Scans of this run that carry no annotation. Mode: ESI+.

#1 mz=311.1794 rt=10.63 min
m/z (Th): 81.071, 91.055, 105.070, 106.073, 115.055, 129.071, 167.087, 193.101, 205.101, 219.119
Rel. Int.: 3, 36, 100, 5, 4, 3, 5, 6, 13, 4

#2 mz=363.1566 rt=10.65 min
m/z (Th): 81.070, 90.977, 105.001, 109.102, 130.916, 158.965, 202.109, 223.857, 245.073, 261.207
Rel. Int.: 4, 100, 12, 9, 3, 5, 3, 3, 3, 4

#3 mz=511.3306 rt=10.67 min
m/z (Th): 90.977, 185.012, 203.023, 217.039, 221.033, 325.169, 343.179, 344.183, 357.194, 361.189
Rel. Int.: 10, 32, 100, 7, 25, 24, 84, 5, 6, 8

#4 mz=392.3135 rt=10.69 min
m/z (Th): 149.024, 165.880, 249.110, 323.921, 343.853, 357.875, 358.392, 392.313
Rel. Int.: 13, 4, 3, 3, 4, 3, 4, 100

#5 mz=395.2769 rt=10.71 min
m/z (Th): 115.847, 120.853, 123.118, 135.118, 145.050, 202.108, 279.057, 395.280
Rel. Int.: 4, 4, 6, 5, 8, 9, 5, 100

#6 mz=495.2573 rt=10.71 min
m/z (Th): 156.055, 157.063, 158.071, 187.046, 201.092, 205.031, 205.057, 215.042, 317.158, 333.153, 334.157, 335.163, 383.133, 495.258
Rel. Int.: 20, 100, 16, 3, 30, 9, 7, 10, 12, 10, 64, 4, 22, 25

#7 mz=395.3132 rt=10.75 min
m/z (Th): 65.007, 73.072, 75.975, 118.028, 121.094, 123.118, 145.050, 154.164, 173.902, 184.054, 202.109, 289.983, 293.827, 395.317
Rel. Int.: 3, 3, 4, 3, 4, 5, 4, 3, 3, 3, 6, 3, 4, 100

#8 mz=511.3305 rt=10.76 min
m/z (Th): 90.977, 185.012, 203.023, 217.038, 221.033, 325.169, 343.179, 344.182, 357.195, 361.191
Rel. Int.: 5, 30, 100, 7, 25, 28, 83, 7, 6, 9

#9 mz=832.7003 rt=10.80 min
m/z (Th): 90.977, 91.096, 118.047, 129.991, 211.897, 220.936, 288.922, 343.835, 360.324, 361.329, 386.871, 387.306, 406.330, 665.174
Rel. Int.: 6, 6, 6, 5, 6, 6, 41, 5, 100, 8, 5, 5, 53, 6

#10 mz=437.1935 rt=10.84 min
m/z (Th): 84.082, 90.977, 106.123, 121.837, 202.109, 300.127, 303.122, 343.754, 407.104, 437.194
Rel. Int.: 1, 1, 1, 1, 2, 1, 3, 1, 1, 100

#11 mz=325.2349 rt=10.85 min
m/z (Th): 87.021, 95.906, 99.139, 105.070, 162.154, 164.813, 247.961, 311.191
Rel. Int.: 80, 88, 75, 100, 91, 77, 87, 98

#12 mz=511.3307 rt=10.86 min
m/z (Th): 90.977, 185.012, 203.023, 213.219, 217.040, 220.935, 221.033, 325.169, 343.180, 353.803, 357.198, 361.192, 444.063
Rel. Int.: 6, 29, 100, 4, 4, 5, 31, 20, 77, 3, 6, 13, 3

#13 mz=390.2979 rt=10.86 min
m/z (Th): 60.002, 103.902, 149.024, 163.003, 164.085, 202.109, 212.857, 271.159, 287.183, 289.167, 307.179, 311.297, 382.305, 390.298
Rel. Int.: 5, 5, 19, 4, 5, 8, 5, 5, 8, 56, 8, 23, 5, 100

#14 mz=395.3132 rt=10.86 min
m/z (Th): 84.049, 90.977, 102.062, 116.037, 123.118, 202.108, 293.165, 395.317
Rel. Int.: 3, 4, 3, 3, 6, 7, 4, 100

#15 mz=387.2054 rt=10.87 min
m/z (Th): 112.991, 131.002, 267.163, 285.174, 286.177, 299.189, 303.184
Rel. Int.: 4, 4, 17, 100, 6, 7, 29

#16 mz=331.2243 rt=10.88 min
m/z (Th): 123.118, 180.933, 260.896, 285.176, 300.196, 317.201, 327.757, 331.227
Rel. Int.: 27, 19, 20, 85, 21, 26, 20, 100

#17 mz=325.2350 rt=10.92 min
m/z (Th): 81.071, 93.070, 133.066, 179.997, 273.927
Rel. Int.: 100, 76, 61, 69, 71

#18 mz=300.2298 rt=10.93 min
m/z (Th): 107.148, 151.025, 169.035, 171.015, 258.009
Rel. Int.: 15, 29, 100, 25, 14

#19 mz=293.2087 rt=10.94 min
m/z (Th): 84.960, 126.121, 149.024, 159.072, 174.901, 226.890, 234.973, 269.209
Rel. Int.: 62, 42, 100, 40, 40, 56, 45, 39

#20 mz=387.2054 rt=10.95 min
m/z (Th): 112.991, 131.002, 267.163, 285.174, 286.177, 299.190, 303.185
Rel. Int.: 4, 4, 18, 100, 6, 7, 29

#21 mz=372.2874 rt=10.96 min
m/z (Th): 97.066, 109.065, 131.020, 133.036, 134.037, 143.019, 161.030, 162.032, 163.027, 372.288
Rel. Int.: 16, 16, 4, 18, 4, 7, 100, 36, 21, 13

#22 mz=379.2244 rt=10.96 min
m/z (Th): 127.038, 165.049, 202.109, 240.999, 324.894, 379.225
Rel. Int.: 19, 4, 11, 5, 5, 100

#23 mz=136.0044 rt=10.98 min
m/z (Th): 50.023, 50.960, 84.960, 88.991, 91.055, 95.050, 102.971, 107.002, 109.011
Rel. Int.: 5, 5, 100, 82, 33, 7, 6, 73, 6

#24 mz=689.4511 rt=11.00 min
m/z (Th): 267.163, 285.174, 286.177, 299.190, 303.185, 341.200, 359.211, 387.206
Rel. Int.: 18, 100, 5, 7, 28, 19, 8, 10

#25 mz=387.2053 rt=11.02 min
m/z (Th): 149.012, 267.163, 285.174, 286.177, 299.190, 303.185, 317.200
Rel. Int.: 5, 15, 100, 6, 27, 28, 9

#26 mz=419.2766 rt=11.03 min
m/z (Th): 131.002, 267.163, 285.174, 286.177, 299.190, 303.184, 419.277
Rel. Int.: 4, 18, 100, 7, 6, 31, 31

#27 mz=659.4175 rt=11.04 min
m/z (Th): 95.086, 146.974, 164.986, 281.122, 282.130, 283.135, 285.243, 301.146, 302.151, 315.163, 319.157, 339.164, 357.175, 375.183
Rel. Int.: 7, 14, 9, 10, 12, 20, 45, 100, 7, 8, 37, 8, 11, 42

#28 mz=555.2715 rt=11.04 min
m/z (Th): 102.919, 135.045, 220.936, 350.268, 421.201, 536.578, 555.272
Rel. Int.: 1, 1, 2, 1, 2, 1, 100

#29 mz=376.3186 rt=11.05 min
m/z (Th): 196.880, 213.167, 231.909, 249.720, 261.243, 264.315, 284.126, 304.324, 329.810, 376.319
Rel. Int.: 3, 3, 3, 3, 3, 3, 3, 3, 3, 100

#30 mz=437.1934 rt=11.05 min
m/z (Th): 83.026, 94.027, 114.942, 150.991, 161.926, 173.012, 181.053, 194.980, 202.108, 237.128, 285.244, 303.122, 392.287, 437.194
Rel. Int.: 1, 2, 1, 3, 1, 2, 1, 3, 3, 14, 3, 2, 2, 100

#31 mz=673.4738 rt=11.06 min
m/z (Th): 95.133, 161.030, 285.175, 305.219, 343.232, 353.967, 371.230, 429.527, 445.178, 466.049, 484.090, 652.625
Rel. Int.: 7, 100, 7, 10, 53, 7, 27, 7, 7, 8, 8, 8

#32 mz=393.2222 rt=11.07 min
m/z (Th): 81.019, 90.977, 94.027, 108.043, 136.074, 150.089, 164.106, 178.122, 192.137, 262.178, 263.181, 276.194, 277.197, 325.234
Rel. Int.: 12, 100, 41, 10, 11, 14, 11, 11, 8, 82, 38, 51, 22, 15

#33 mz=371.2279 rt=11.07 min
m/z (Th): 99.081, 131.086, 133.035, 143.020, 161.030, 162.032, 324.231, 335.167, 337.186, 342.243, 343.269, 357.211, 361.280
Rel. Int.: 6, 5, 13, 7, 100, 5, 3, 14, 9, 9, 17, 5, 20

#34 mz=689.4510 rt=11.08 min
m/z (Th): 114.073, 148.931, 246.247, 267.165, 285.132, 285.174, 297.134, 303.187, 313.128, 341.203, 351.128, 359.212, 387.207, 675.795
Rel. Int.: 5, 5, 5, 23, 5, 100, 11, 29, 6, 17, 5, 5, 5, 5

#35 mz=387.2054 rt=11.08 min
m/z (Th): 149.012, 267.163, 285.174, 286.177, 299.189, 303.184, 317.200, 323.226, 341.237, 355.252, 359.247
Rel. Int.: 6, 13, 100, 5, 28, 32, 10, 14, 34, 11, 3

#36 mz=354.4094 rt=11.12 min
m/z (Th): 85.102, 323.226, 341.237, 354.410
Rel. Int.: 1, 9, 19, 100

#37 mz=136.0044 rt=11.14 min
m/z (Th): 84.960, 88.991, 91.055, 95.050, 102.971, 105.070, 107.002, 109.011, 121.017, 125.012
Rel. Int.: 100, 75, 14, 4, 11, 4, 62, 4, 6, 5

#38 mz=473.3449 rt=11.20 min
m/z (Th): 249.067, 305.130, 306.134, 343.132, 361.193, 361.218, 362.196, 473.346
Rel. Int.: 6, 19, 2, 3, 33, 1, 2, 100

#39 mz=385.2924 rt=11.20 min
m/z (Th): 95.086, 100.013, 119.086, 185.014, 199.029, 203.024, 213.132, 217.038, 231.056, 235.049, 320.263, 375.187, 385.293
Rel. Int.: 1, 1, 1, 6, 7, 2, 1, 32, 1, 10, 1, 1, 100

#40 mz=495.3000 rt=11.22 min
m/z (Th): 55.033, 72.072, 89.060, 90.977, 112.921, 133.087, 139.857, 159.056, 178.804, 189.813, 322.353, 495.300
Rel. Int.: 2, 1, 13, 2, 1, 4, 1, 1, 1, 1, 1, 100

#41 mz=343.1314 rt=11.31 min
m/z (Th): 52.089, 52.603, 53.545, 67.531, 75.280, 101.468, 173.519, 173.528, 188.655, 189.603, 237.304, 245.315, 328.695, 343.132
Rel. Int.: 5, 4, 5, 5, 5, 5, 57, 27, 5, 6, 5, 5, 5, 100

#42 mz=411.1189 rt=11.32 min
m/z (Th): 343.132, 344.139
Rel. Int.: 100, 8

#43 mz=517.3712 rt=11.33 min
m/z (Th): 84.084, 90.046, 90.977, 232.873, 295.092, 449.362, 517.372
Rel. Int.: 2, 2, 3, 3, 2, 4, 100

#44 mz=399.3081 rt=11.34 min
m/z (Th): 76.043, 85.065, 90.977, 202.109, 259.876, 399.308
Rel. Int.: 1, 11, 2, 2, 2, 100

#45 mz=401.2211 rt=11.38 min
m/z (Th): 85.065, 281.179, 299.190, 300.193, 313.205, 317.200, 337.116, 343.131, 355.126, 373.136, 374.140, 387.152, 391.146, 392.150
Rel. Int.: 15, 18, 77, 6, 6, 17, 6, 18, 15, 100, 10, 5, 54, 4

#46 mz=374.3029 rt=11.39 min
m/z (Th): 53.976, 90.977, 97.066, 103.985, 109.066, 110.069, 145.051, 176.842, 188.811, 231.220, 359.192, 360.195, 374.303
Rel. Int.: 5, 11, 51, 5, 38, 8, 5, 5, 5, 5, 7, 7, 100

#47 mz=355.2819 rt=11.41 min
m/z (Th): 81.070, 85.102, 95.086, 119.956, 173.080, 182.787, 199.065, 215.937, 242.286, 261.757, 355.282
Rel. Int.: 1, 1, 1, 1, 1, 1, 1, 1, 1, 1, 100

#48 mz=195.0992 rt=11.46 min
m/z (Th): 77.941, 84.960, 90.948, 91.956, 95.049, 98.976, 100.852, 116.987, 119.947, 119.952, 121.029, 135.045, 152.108
Rel. Int.: 13, 77, 20, 100, 91, 15, 12, 12, 13, 56, 47, 18, 11

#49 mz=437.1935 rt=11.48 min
m/z (Th): 145.991, 172.006, 186.023, 303.122, 378.322, 388.231, 396.336, 406.320, 407.265, 408.232, 408.260, 409.276, 410.272, 437.194
Rel. Int.: 4, 9, 14, 5, 18, 3, 11, 6, 3, 4, 19, 19, 29, 100

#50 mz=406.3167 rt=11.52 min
m/z (Th): 360.314, 376.306, 378.322, 379.325, 396.333, 397.338, 406.320
Rel. Int.: 5, 9, 100, 14, 63, 8, 7

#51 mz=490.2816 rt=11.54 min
m/z (Th): 57.983, 62.958, 76.895, 90.978, 205.040, 259.138, 265.065, 321.125, 322.130, 360.326, 377.188, 378.193, 445.134, 453.938
Rel. Int.: 7, 7, 7, 10, 10, 8, 33, 100, 12, 38, 68, 27, 9, 9

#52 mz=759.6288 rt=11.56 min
m/z (Th): 376.289, 377.293, 394.300, 395.303, 422.295, 423.298
Rel. Int.: 56, 4, 100, 8, 60, 5

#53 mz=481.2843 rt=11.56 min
m/z (Th): 65.060, 78.902, 89.061, 95.086, 131.003, 149.013, 193.769, 256.265, 309.795, 376.292, 377.296, 394.299, 481.285
Rel. Int.: 3, 3, 3, 5, 22, 25, 3, 6, 3, 7, 4, 25, 100

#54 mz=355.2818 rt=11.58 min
m/z (Th): 52.994, 54.950, 81.070, 83.086, 95.086, 102.980, 131.002, 149.013, 194.979, 234.815, 355.282
Rel. Int.: 2, 2, 3, 2, 6, 2, 3, 3, 2, 2, 100

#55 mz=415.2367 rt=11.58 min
m/z (Th): 112.990, 131.002, 295.195, 313.205, 314.209, 327.221, 331.216
Rel. Int.: 3, 3, 31, 100, 8, 7, 16

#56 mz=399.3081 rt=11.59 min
m/z (Th): 133.035, 161.030, 162.030, 399.308
Rel. Int.: 11, 100, 6, 48

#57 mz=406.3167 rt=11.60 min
m/z (Th): 376.310, 378.322, 379.324, 396.333, 397.339, 406.320
Rel. Int.: 9, 100, 14, 65, 10, 4

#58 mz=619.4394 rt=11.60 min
m/z (Th): 98.070, 106.116, 116.142, 168.151, 199.779, 341.744, 450.359, 591.988, 619.440
Rel. Int.: 2, 2, 2, 2, 2, 2, 3, 3, 100

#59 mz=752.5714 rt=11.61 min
m/z (Th): 295.195, 313.205, 314.209, 327.221, 331.216, 369.232, 376.290, 394.300, 415.238, 422.294
Rel. Int.: 31, 100, 6, 7, 17, 12, 6, 10, 5, 5

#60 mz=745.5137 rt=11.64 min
m/z (Th): 295.195, 313.205, 327.224, 331.216, 369.235, 415.241
Rel. Int.: 30, 100, 11, 21, 12, 4

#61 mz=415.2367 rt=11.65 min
m/z (Th): 131.002, 295.195, 313.205, 314.209, 327.221, 331.216
Rel. Int.: 3, 30, 100, 7, 8, 17

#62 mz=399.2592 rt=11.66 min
m/z (Th): 133.035, 161.030, 162.031
Rel. Int.: 12, 100, 5

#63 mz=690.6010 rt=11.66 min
m/z (Th): 67.886, 90.977, 127.828, 134.999, 152.971, 220.936, 230.272, 307.339, 324.013, 350.895, 353.270, 357.149, 360.324, 361.329
Rel. Int.: 9, 15, 9, 9, 11, 15, 11, 9, 10, 19, 42, 22, 100, 10

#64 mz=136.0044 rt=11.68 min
m/z (Th): 84.961, 88.991, 89.963, 91.055, 102.971, 103.007, 107.002, 121.017
Rel. Int.: 100, 61, 3, 13, 10, 4, 40, 4

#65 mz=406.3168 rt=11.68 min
m/z (Th): 50.921, 63.890, 71.010, 82.065, 84.058, 149.830, 359.176, 376.309, 376.352, 378.322, 379.327, 396.333
Rel. Int.: 6, 6, 5, 7, 6, 6, 6, 8, 7, 100, 8, 47

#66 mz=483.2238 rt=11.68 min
m/z (Th): 80.948, 90.977, 119.097, 220.936, 294.763, 357.150, 371.090
Rel. Int.: 25, 61, 18, 39, 23, 100, 24

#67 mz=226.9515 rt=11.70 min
m/z (Th): 66.029, 90.977, 185.979
Rel. Int.: 6, 100, 6

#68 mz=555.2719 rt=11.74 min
m/z (Th): 90.977, 171.100, 220.936, 272.254, 275.996, 282.907, 288.922, 311.708, 350.896, 357.147, 398.257, 421.200, 464.778, 555.272
Rel. Int.: 7, 5, 20, 5, 5, 15, 5, 5, 5, 38, 5, 30, 6, 100

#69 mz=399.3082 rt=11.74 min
m/z (Th): 64.031, 68.004, 80.948, 123.118, 126.041, 185.094, 235.759, 321.212, 389.859, 399.309
Rel. Int.: 5, 5, 6, 5, 6, 6, 6, 8, 5, 100

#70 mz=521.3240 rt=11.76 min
m/z (Th): 52.877, 55.199, 56.168, 77.754, 82.277, 84.259, 107.970, 113.829, 124.510, 138.807, 173.516, 173.526, 253.048
Rel. Int.: 6, 7, 5, 7, 6, 8, 6, 8, 7, 7, 38, 100, 11

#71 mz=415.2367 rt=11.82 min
m/z (Th): 131.001, 295.195, 313.205, 314.209, 327.221, 331.216, 357.147, 387.152, 405.163
Rel. Int.: 4, 31, 100, 8, 6, 16, 4, 6, 5

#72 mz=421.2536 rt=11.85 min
m/z (Th): 90.977, 182.951, 301.213, 318.203, 353.269, 394.301
Rel. Int.: 100, 16, 3, 3, 13, 4

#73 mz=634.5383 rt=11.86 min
m/z (Th): 304.261, 353.267, 354.270
Rel. Int.: 34, 100, 11

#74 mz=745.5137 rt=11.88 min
m/z (Th): 295.195, 313.205, 314.209, 327.221, 331.216, 357.147, 369.231, 387.242, 415.237
Rel. Int.: 29, 100, 6, 7, 17, 6, 11, 6, 6

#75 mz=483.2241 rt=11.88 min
m/z (Th): 58.024, 164.820, 198.989, 207.072, 216.182, 291.946, 333.252, 342.259, 357.150, 371.265, 372.270, 381.916, 414.142, 427.187
Rel. Int.: 8, 9, 57, 26, 10, 8, 10, 9, 53, 100, 37, 9, 8, 12

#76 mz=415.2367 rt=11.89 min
m/z (Th): 131.002, 295.195, 313.205, 314.209, 327.221, 331.216
Rel. Int.: 3, 34, 100, 7, 7, 14

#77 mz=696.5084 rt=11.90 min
m/z (Th): 295.195, 313.205, 314.208, 327.221, 331.216, 338.238, 366.232, 369.231, 415.238
Rel. Int.: 32, 100, 7, 7, 17, 4, 6, 13, 6

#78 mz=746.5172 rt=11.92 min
m/z (Th): 295.195, 296.198, 313.205, 314.209, 327.221, 331.216, 332.219, 369.232, 370.235, 387.242, 415.238
Rel. Int.: 31, 10, 100, 33, 7, 17, 5, 10, 5, 5, 5

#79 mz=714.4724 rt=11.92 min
m/z (Th): 184.018, 188.013, 198.034, 212.050, 226.065, 240.081, 254.097, 268.112, 310.159, 311.167, 313.274, 329.178, 347.188, 403.214
Rel. Int.: 25, 29, 29, 30, 31, 36, 24, 18, 69, 39, 73, 100, 18, 17

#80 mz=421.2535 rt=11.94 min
m/z (Th): 90.977, 151.002, 182.952, 301.214, 353.269
Rel. Int.: 100, 4, 13, 3, 12

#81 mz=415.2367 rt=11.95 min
m/z (Th): 131.002, 295.195, 313.205, 314.209, 327.221, 331.216
Rel. Int.: 3, 34, 100, 8, 7, 15

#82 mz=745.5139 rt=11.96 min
m/z (Th): 295.195, 313.205, 314.209, 327.221, 331.216, 369.231, 387.242, 415.237
Rel. Int.: 32, 100, 6, 7, 17, 13, 6, 6

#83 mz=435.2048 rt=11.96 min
m/z (Th): 150.991, 152.985, 166.986, 168.981, 170.997, 175.008, 183.049, 191.002, 194.981, 196.975, 205.018, 233.012, 313.276, 314.278
Rel. Int.: 41, 100, 28, 49, 14, 25, 9, 15, 12, 59, 10, 9, 32, 10

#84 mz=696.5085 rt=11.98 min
m/z (Th): 295.194, 313.205, 314.209, 327.220, 331.216, 338.237, 366.232, 369.232, 415.237
Rel. Int.: 27, 100, 5, 7, 16, 4, 5, 10, 6

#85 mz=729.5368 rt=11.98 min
m/z (Th): 143.019, 161.030, 162.030, 313.274, 315.238, 333.249, 353.254, 371.264, 372.267, 381.250, 399.260, 400.262, 609.492
Rel. Int.: 6, 100, 3, 7, 15, 28, 4, 83, 10, 3, 30, 4, 7

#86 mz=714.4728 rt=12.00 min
m/z (Th): 173.998, 184.018, 188.013, 198.034, 212.050, 226.065, 240.081, 254.097, 268.112, 308.143, 310.159, 311.167, 313.274, 329.178
Rel. Int.: 17, 29, 32, 29, 36, 32, 32, 30, 19, 20, 74, 39, 77, 100

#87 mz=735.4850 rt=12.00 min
m/z (Th): 295.194, 313.205, 314.211, 327.221, 331.216, 369.231, 387.242
Rel. Int.: 29, 100, 5, 7, 17, 12, 12

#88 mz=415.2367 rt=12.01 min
m/z (Th): 131.002, 295.195, 313.205, 314.209, 327.221, 331.216
Rel. Int.: 3, 33, 100, 7, 7, 15

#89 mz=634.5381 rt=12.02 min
m/z (Th): 304.261, 353.244, 353.267, 354.270
Rel. Int.: 33, 3, 100, 6

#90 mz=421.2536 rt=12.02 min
m/z (Th): 90.977, 151.002, 164.986, 182.952, 202.109, 301.213, 318.204, 353.269
Rel. Int.: 100, 5, 3, 19, 3, 4, 11, 14

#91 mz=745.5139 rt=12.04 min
m/z (Th): 295.195, 313.205, 314.209, 327.221, 331.216, 357.147, 369.232, 387.242, 415.237
Rel. Int.: 31, 100, 6, 7, 17, 4, 12, 6, 6

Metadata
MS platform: Thermo Fusion
Run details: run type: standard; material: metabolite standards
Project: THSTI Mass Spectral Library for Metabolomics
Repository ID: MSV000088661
